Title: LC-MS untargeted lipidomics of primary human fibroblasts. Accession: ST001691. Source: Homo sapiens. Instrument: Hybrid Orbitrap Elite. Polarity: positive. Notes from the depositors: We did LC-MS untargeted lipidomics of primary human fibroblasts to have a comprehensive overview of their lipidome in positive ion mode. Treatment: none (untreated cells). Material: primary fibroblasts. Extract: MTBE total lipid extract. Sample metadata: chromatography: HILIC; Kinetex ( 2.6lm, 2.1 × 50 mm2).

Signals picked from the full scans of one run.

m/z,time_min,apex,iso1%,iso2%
614.572,0.71,3.8e5,30,5
1183.079,0.71,2.1e5,72,32
586.541,0.71,2.1e5,28,-
1211.111,0.71,1.9e5,81,-
758.222,0.71,1.6e5,44,30
832.241,0.71,1.4e5,49,31
579.535,0.71,1.4e5,32,-
642.603,0.71,1.3e5,38,-
796.609,0.71,1.1e5,44,-
551.503,0.71,1.0e5,26,-
781.573,0.71,9.0e4,60,-
906.260,0.71,8.8e4,62,39
1155.048,0.71,8.6e4,-,-
809.604,0.71,7.5e4,54,-
1239.142,0.71,6.3e4,-,-
980.279,0.71,5.4e4,90,-
1054.298,0.71,4.4e4,93,77
760.202,0.71,4.1e4,-,-
736.543,0.71,3.7e4,39,-
850.252,0.71,3.7e4,68,-
982.258,0.71,3.6e4,-,-
834.221,0.71,3.4e4,-,-
341.305,0.71,3.2e4,-,-
909.240,0.71,3.1e4,-,-
998.290,0.71,2.9e4,-,-
607.566,0.71,2.9e4,-,-
724.523,0.71,2.8e4,-,-
782.593,0.71,2.5e4,-,-
647.459,0.71,2.4e4,33,-
656.582,0.71,2.0e4,-,-
750.559,0.71,1.9e4,52,-
722.527,0.71,1.8e4,-,-
680.481,0.72,7.8e5,40,9
663.454,0.72,3.9e5,38,8
610.184,0.72,3.5e5,32,19
638.337,0.72,3.1e5,31,-
684.203,0.72,2.8e5,42,27
536.165,0.72,2.1e5,25,18
721.507,0.72,1.1e5,45,27
708.512,0.72,1.1e5,44,-
